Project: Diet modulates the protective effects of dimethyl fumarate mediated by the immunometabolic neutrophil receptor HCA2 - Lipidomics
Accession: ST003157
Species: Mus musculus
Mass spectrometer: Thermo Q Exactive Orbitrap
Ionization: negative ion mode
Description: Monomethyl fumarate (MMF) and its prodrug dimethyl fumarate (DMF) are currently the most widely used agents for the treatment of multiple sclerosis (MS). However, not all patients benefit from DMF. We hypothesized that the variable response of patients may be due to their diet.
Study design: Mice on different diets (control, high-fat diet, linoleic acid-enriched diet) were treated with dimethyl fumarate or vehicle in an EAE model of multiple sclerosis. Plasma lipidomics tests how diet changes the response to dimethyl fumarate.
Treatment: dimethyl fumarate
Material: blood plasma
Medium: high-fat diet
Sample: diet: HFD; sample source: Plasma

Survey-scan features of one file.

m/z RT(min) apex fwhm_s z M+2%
367.020 1.61 3.3e5 10 - -
419.079 1.61 2.5e5 10 - -
405.264 1.61 2.3e5 8 - -
703.041 1.61 1.8e5 31 - -
252.160 1.61 1.8e5 8 - -
507.332 1.61 7.9e4 10 - -
295.155 1.66 8.2e4 11 - -
740.993 1.66 7.7e4 24 - -
1033.081 1.66 7.7e4 22 - -
327.217 1.66 7.7e4 18 - -
395.243 1.68 4.1e5 9 1 -
431.220 1.68 2.3e5 11 - -
311.223 1.68 2.0e5 24 - -
309.170 1.68 1.2e5 13 - -
1070.026 1.68 9.9e4 19 - -
1054.059 1.68 9.1e4 25 1 -
963.193 1.68 8.4e4 14 - -
325.202 1.68 6.2e4 16 - -
298.009 1.68 5.7e4 25 - -
329.152 1.68 4.4e4 11 - -
293.176 1.71 2.6e5 16 - -
1016.104 1.71 9.0e4 21 - -
438.213 1.71 8.8e4 10 - -
349.238 1.75 2.0e5 11 1 -
491.337 1.75 1.2e5 14 - -
457.212 1.75 7.7e4 6 - -
257.176 1.77 3.6e5 10 1 -
420.218 1.77 2.2e5 13 1 -
410.200 1.77 1.9e5 9 - -
341.196 1.77 1.8e5 11 1 -
387.275 1.77 1.1e5 15 - -
1032.075 1.77 1.0e5 17 - -
994.123 1.77 9.3e4 15 - -
539.304 1.77 8.7e4 11 - -
329.039 1.77 8.0e4 17 - -
384.185 1.77 7.4e4 11 - -
1026.059 1.77 6.9e4 20 - -
281.175 1.79 2.3e5 15 1 -
269.175 1.79 1.5e5 11 - -
263.165 1.79 1.1e5 10 - -
655.443 1.79 1.0e5 24 - -
348.233 1.79 9.6e4 13 - -
391.285 1.79 8.6e4 10 - -
1011.097 1.79 5.7e4 11 - -
1063.006 1.79 5.5e4 22 - -
323.186 1.79 4.4e4 9 - -
317.045 1.79 3.7e4 6 - -
313.238 1.82 3.6e5 24 - -
658.068 1.82 2.0e5 45 - -
696.020 1.82 1.1e5 35 - -
356.190 1.82 1.0e5 13 - -
1047.034 1.82 6.1e4 34 - -
408.283 1.82 6.0e4 8 - -
583.256 1.82 5.7e4 13 - -
478.198 1.82 5.6e4 6 - -
355.212 1.82 3.6e4 11 - -
1092.010 1.84 7.6e4 26 - -
1084.988 1.84 5.7e4 15 - -
1003.071 1.84 4.4e4 10 - -
449.327 1.84 4.3e4 14 - -
1025.053 1.87 7.6e4 18 - -
354.174 1.87 6.2e4 11 - -
499.285 1.89 1.1e5 10 - -
343.973 1.89 7.9e4 27 - -
578.310 1.89 7.6e4 11 - -
343.062 1.89 7.0e4 10 - -
711.984 1.89 6.0e4 33 - -
685.288 1.89 5.9e4 17 - -
295.191 1.92 4.2e5 11 1 -
403.065 1.92 1.2e5 11 - -
375.254 1.92 1.0e5 10 - -
534.284 1.92 6.5e4 10 - -
305.031 1.92 5.9e4 11 - -
305.174 1.92 5.5e4 11 - -
309.152 1.92 3.9e4 11 - -
1106.972 1.92 3.8e4 17 - -
277.181 1.96 1.7e5 10 - -
279.233 1.96 6.7e4 10 - -
447.311 1.96 3.8e4 14 - -
350.125 1.99 6.6e4 7 - -
275.165 1.99 5.2e4 7 - -
414.232 1.99 4.5e4 10 - -
340.000 1.99 3.6e4 17 - -
297.153 2.01 7.5e5 13 1 4
307.191 2.01 6.4e4 16 - -
271.191 2.01 3.7e4 14 - -
377.269 2.03 6.4e5 9 1 -
309.207 2.03 1.7e5 10 1 -
724.015 2.03 6.5e4 22 - -
778.967 2.03 4.3e4 15 - -
710.979 2.06 1.4e5 39 - -
688.998 2.06 1.2e5 39 - -
321.207 2.06 7.0e4 27 - -
387.034 2.06 4.4e4 16 - -
485.069 2.08 2.9e5 12 1 18
297.207 2.08 5.5e4 20 - -
521.046 2.08 4.5e4 7 - -
351.181 2.11 4.5e4 10 - -
610.315 2.15 1.0e5 14 1 -
550.294 2.15 6.6e4 11 - -
479.284 2.15 3.8e4 11 - -
526.294 2.18 5.1e4 13 - -
315.254 2.21 3.6e5 11 1 -
285.207 2.21 1.7e5 13 - -
536.299 2.21 1.7e5 23 1 -
501.300 2.21 1.6e5 12 - -
586.315 2.21 1.1e5 12 1 -
323.168 2.21 4.6e4 18 - -
365.988 2.21 3.5e4 14 - -
761.506 2.24 9.0e4 10 1 -
379.156 2.24 7.3e4 10 - -
323.223 2.24 3.7e4 12 - -
452.278 2.28 5.6e5 13 1 -
580.287 2.28 1.4e5 10 - -
277.217 2.28 1.3e5 12 - -
606.342 2.28 9.2e4 9 - -
630.303 2.32 2.2e5 12 - -
687.276 2.32 1.7e5 8 - -
344.004 2.32 1.4e5 13 - -
595.288 2.37 6.8e5 11 1 -
311.222 2.37 1.6e5 13 - -
656.357 2.42 3.9e5 9 - -
327.232 2.47 7.5e5 11 - -
1718.981 2.56 7.9e5 11 1 -
293.178 2.56 6.6e5 21 - -
1694.980 2.60 8.1e5 16 - -
554.301 2.60 6.9e5 15 - -
552.330 2.82 5.9e5 13 - -
315.041 2.82 3.1e5 16 - -
337.205 2.91 5.1e5 11 - -
676.305 2.91 4.9e5 11 - -
682.333 2.91 4.9e5 14 - -
305.248 2.91 3.7e5 16 - -
597.304 2.91 3.1e5 11 - -
329.248 2.95 6.8e5 14 - -
839.328 2.95 4.1e5 11 - -
1171.635 3.01 7.4e5 20 - -
1021.625 3.01 5.7e5 9 - -
1667.974 3.13 5.1e5 14 - -
974.629 3.25 6.9e5 15 - -
288.292 3.29 8.4e5 14 - -
702.321 3.29 5.4e5 14 - -
2147.313 3.29 4.6e5 11 - -
1224.668 3.29 3.2e5 11 - -
999.641 3.34 7.5e5 11 - -
484.330 3.34 4.5e5 9 - -
641.377 3.34 2.4e5 9 - -
2059.248 3.38 3.9e5 11 - -
2103.275 3.38 3.2e5 11 - -
546.280 3.38 2.3e5 11 - -
378.241 3.38 2.3e5 25 - -
1970.195 3.43 5.3e5 14 1 65
2014.219 3.43 4.6e5 14 1 51
315.041 3.43 2.6e5 35 - -
325.184 3.43 1.4e5 32 - -
676.304 3.43 1.1e5 17 - -
1882.144 3.48 8.1e5 17 1 44
1794.094 3.48 6.9e5 17 1 57
1838.120 3.48 6.8e5 17 1 58
1926.170 3.48 6.8e5 17 1 61
524.335 3.48 6.4e5 14 1 -
653.405 3.48 5.4e5 11 1 -
464.313 3.48 4.8e5 11 - -
660.349 3.48 1.7e5 11 - -
496.303 3.48 1.5e5 11 - -
329.030 3.48 4.2e4 19 - -
1750.068 3.52 6.4e5 17 1 55
745.453 3.52 1.5e5 11 - -
1706.043 3.57 5.8e5 16 1 48
1662.018 3.57 5.2e5 16 1 39
594.339 3.57 1.4e5 14 - -
676.162 3.57 8.4e4 19 - -
505.313 3.57 7.6e4 14 - -
562.314 3.57 7.0e4 14 - -
391.285 3.57 7.0e4 22 - -
547.956 3.57 6.3e4 19 - -
894.283 3.57 4.3e4 14 - -
504.271 3.57 4.0e4 14 - -
436.283 3.62 6.7e5 11 1 -
1617.990 3.62 5.1e5 17 1 37
622.333 3.62 3.8e5 14 1 -
1573.964 3.62 3.1e5 14 1 54
690.321 3.62 2.3e5 17 1 -
269.248 3.62 1.7e5 19 1 -
413.305 3.62 1.5e5 11 - -
758.308 3.62 1.2e5 17 - -
598.371 3.62 8.6e4 19 - -
463.291 3.62 8.1e4 14 1 -
662.325 3.62 7.4e4 11 - -
586.165 3.62 6.5e4 19 - -
692.131 3.62 6.1e4 11 - -
544.317 3.62 6.0e4 11 - -
602.162 3.66 7.3e5 19 1 9
1229.330 3.66 5.2e5 17 1 33
1529.939 3.66 2.8e5 14 1 31
494.288 3.66 2.0e5 11 - -
674.218 3.66 1.9e5 24 1 -
658.172 3.66 1.4e5 19 1 -
672.121 3.66 9.9e4 11 - -
585.159 3.66 8.3e4 17 - -
1227.336 3.66 7.7e4 11 - -
826.296 3.66 6.0e4 11 - -
600.167 3.66 5.7e4 11 - -
732.132 3.66 5.5e4 14 - -
541.166 3.66 4.7e4 14 - -
490.329 3.66 4.4e4 11 - -
580.362 3.71 4.7e5 13 1 -
682.149 3.71 3.9e5 19 1 -
750.137 3.71 2.7e5 14 1 -
466.294 3.71 2.0e5 11 - -
674.184 3.71 1.7e5 17 1 -
1485.913 3.71 1.5e5 14 1 30
1441.886 3.71 1.0e5 14 - -
636.144 3.71 9.4e4 8 - -
568.176 3.71 8.6e4 14 - -
524.299 3.71 8.4e4 11 - -
624.144 3.71 7.5e4 11 - -
650.139 3.71 6.6e4 11 - -
526.182 3.71 5.4e4 11 - -
453.262 3.71 5.1e4 11 - -
297.243 3.71 4.9e4 17 - -
557.108 3.75 6.0e5 10 - -
520.340 3.75 2.9e5 16 - -
462.299 3.75 2.2e5 13 - -
667.308 3.75 1.5e5 8 - -
271.227 3.75 9.2e4 8 - -
485.068 3.80 6.3e5 13 - -
840.311 3.80 2.6e5 10 - -
313.238 3.80 2.1e5 10 - -
694.430 3.80 1.4e5 10 - -
311.168 3.80 7.5e4 27 - -
424.285 3.84 1.9e5 8 - -
361.163 3.84 1.9e5 13 - -
339.199 3.84 1.2e5 27 - -
373.310 3.88 1.5e5 10 - -
1819.046 3.93 6.6e5 22 1 -
1203.739 3.93 3.6e5 21 - -
1081.696 3.96 8.2e5 13 1 51
2343.403 3.96 6.0e5 16 - -
1135.751 3.98 8.4e5 13 1 -
585.351 3.98 5.3e5 16 - -
867.358 3.98 4.7e5 22 1 -
293.175 3.98 4.7e5 20 - -
560.328 3.98 4.2e5 18 - -
309.279 3.98 2.6e5 13 - -
509.288 4.03 8.2e5 13 - -
558.332 4.03 7.5e5 18 - -
1176.695 4.03 3.5e5 18 - -
537.415 4.10 5.3e5 9 - -
1149.683 4.10 4.2e5 6 - -
548.296 4.14 6.4e5 9 - -
1296.688 4.14 5.3e5 7 1 -
1363.673 4.14 4.7e5 7 - -
315.041 4.14 4.1e5 12 - -
713.130 4.14 2.5e5 7 - -
540.331 4.14 2.2e5 21 - -
1140.652 4.14 2.1e5 5 - -
772.324 4.16 6.7e5 10 - -
705.340 4.16 4.6e5 26 1 -
908.300 4.16 3.0e5 9 - -
1431.660 4.16 2.6e5 4 - -
684.273 4.16 1.9e5 7 - -
616.284 4.16 1.6e5 5 - -
1339.712 4.16 1.2e5 4 - -
538.268 4.16 1.1e5 4 - -
1003.334 4.16 9.9e4 7 - -
570.172 4.16 9.2e4 9 - -
957.327 4.16 8.1e4 5 - -
840.312 4.19 4.3e5 7 - -
976.287 4.19 2.0e5 9 1 -
1044.275 4.19 1.2e5 9 - -
620.393 4.19 1.1e5 9 - -
952.327 4.19 8.3e4 6 - -
820.248 4.19 7.7e4 4 - -
774.331 4.19 5.8e4 6 - -
966.259 4.19 5.8e4 9 - -
364.210 4.19 3.9e4 6 - -
491.374 4.19 3.8e4 11 - -
825.108 4.21 4.7e5 7 1 33
443.315 4.21 1.1e5 11 - -
797.113 4.21 8.1e4 9 - -
990.304 4.21 7.8e4 20 - -
1020.314 4.21 7.6e4 8 - -
1093.301 4.21 7.5e4 7 1 -
566.346 4.21 6.9e4 14 - -
560.373 4.21 6.4e4 9 - -
441.202 4.21 5.7e4 8 - -
1377.690 4.21 5.2e4 6 - -
1034.247 4.21 3.6e4 6 - -
294.179 4.21 3.4e4 11 - -
655.160 4.23 1.1e5 6 1 44
399.237 4.23 9.0e4 8 - -
815.080 4.23 4.4e4 6 - -
645.131 4.23 4.3e4 6 - -
1128.603 4.26 4.8e4 5 - -
1106.622 4.26 4.6e4 7 - -
539.431 4.26 4.0e4 8 - -
647.129 4.26 3.9e4 6 - -
741.214 4.26 3.8e4 7 - -
583.257 4.29 8.3e5 9 1 7
396.218 4.29 3.0e5 8 1 -
605.239 4.29 2.3e5 10 1 -
859.538 4.29 2.2e5 7 1 16
445.332 4.29 1.9e5 23 1 -
627.221 4.29 1.4e5 9 1 -
649.203 4.29 9.4e4 9 1 -
494.327 4.29 8.9e4 18 1 -
492.346 4.29 8.8e4 10 1 -
875.532 4.29 6.3e4 9 1 -
673.227 4.29 6.1e4 7 1 -
589.448 4.32 2.5e5 14 1 -
329.249 4.32 2.2e5 7 1 -
467.314 4.32 9.4e4 18 1 -
873.517 4.32 7.0e4 9 - -
611.431 4.32 7.0e4 14 1 -
552.368 4.32 5.8e4 11 1 -
397.236 4.32 5.7e4 7 - -
526.294 4.32 4.2e4 9 - -
744.463 4.32 3.8e4 8 - -
522.321 4.35 1.6e5 12 1 -
491.323 4.35 1.2e5 13 1 -
535.349 4.35 7.6e4 13 1 -
966.343 4.35 3.7e4 13 - -
494.362 4.38 5.5e5 10 1 4
481.299 4.38 4.7e5 8 1 5
554.383 4.38 4.7e5 10 1 5
537.417 4.38 4.4e5 12 1 -
463.289 4.38 3.3e5 10 1 -
650.366 4.38 2.5e5 12 1 -
718.354 4.38 1.7e5 12 1 -
559.399 4.38 1.4e5 12 1 -
584.384 4.38 1.2e5 10 1 -
786.342 4.38 1.2e5 13 1 -
854.329 4.38 8.9e4 19 1 -
922.316 4.38 7.7e4 22 - -
433.332 4.38 7.5e4 24 1 -
998.122 4.38 7.5e4 8 1 -
622.372 4.38 4.9e4 10 - -
353.270 4.38 4.4e4 10 - -
690.359 4.38 3.5e4 13 - -
467.374 4.41 6.2e5 11 1 5
464.315 4.41 6.1e5 10 1 -
489.357 4.41 2.6e5 11 1 -
981.131 4.41 1.7e5 10 1 43
297.280 4.41 1.5e5 13 1 -
727.135 4.41 7.2e4 7 1 83
313.079 4.41 6.7e4 9 - -
971.104 4.41 6.5e4 10 1 67
485.069 4.41 6.2e4 10 - -
532.303 4.41 6.0e4 8 - -
754.154 4.41 5.8e4 9 - -
524.337 4.41 5.5e4 9 - -
1058.291 4.41 5.2e4 19 1 -
781.189 4.41 5.0e4 7 - -
737.164 4.41 5.0e4 7 - -
297.047 4.41 4.4e4 11 - -
565.448 4.41 4.1e4 33 - -
520.378 4.41 4.0e4 9 - -
455.315 4.41 3.8e4 19 1 -
557.344 4.41 3.7e4 9 - -
758.346 4.41 3.6e4 8 - -
974.567 4.46 4.3e4 11 1 -
466.331 4.48 2.7e5 9 1 4
722.463 4.48 6.8e4 12 1 -
299.259 4.48 5.7e4 10 - -
444.317 4.48 3.9e4 21 - -
447.349 4.50 2.9e5 26 1 -
469.330 4.50 1.7e5 22 1 -
511.347 4.50 9.7e4 9 1 -
776.516 4.50 5.1e4 9 1 -
591.464 4.54 2.2e5 28 1 -
613.447 4.54 7.1e4 23 1 -
539.372 4.54 4.7e4 30 - -
499.365 4.54 3.6e4 8 - -
501.315 4.56 7.3e5 12 1 6
452.279 4.56 7.9e4 9 1 -
670.448 4.56 7.6e4 9 1 -
569.303 4.56 5.1e4 12 1 -
403.359 4.58 4.4e4 36 - -
423.328 4.61 1.4e5 9 1 -
427.359 4.61 5.5e4 23 1 -
562.283 4.64 6.2e4 9 - -
703.507 4.64 6.1e4 9 1 -
681.268 4.64 4.1e4 11 1 -
535.264 4.64 3.6e4 9 - -
1165.686 4.66 2.3e5 9 1 26
463.290 4.66 2.3e5 11 1 -
545.293 4.66 1.5e5 9 1 -
929.581 4.66 9.6e4 11 1 -
493.391 4.66 7.9e4 19 1 -
485.338 4.66 6.8e4 9 - -
665.357 4.66 6.5e4 24 - -
696.463 4.66 6.2e4 10 1 -
613.281 4.66 5.4e4 9 1 -
709.434 4.66 5.1e4 11 1 -
632.925 4.66 5.0e4 32 - -
724.874 4.66 4.3e4 30 - -
749.256 4.66 4.1e4 11 - -
478.294 4.66 3.8e4 12 - -
449.364 4.68 6.2e5 13 1 5
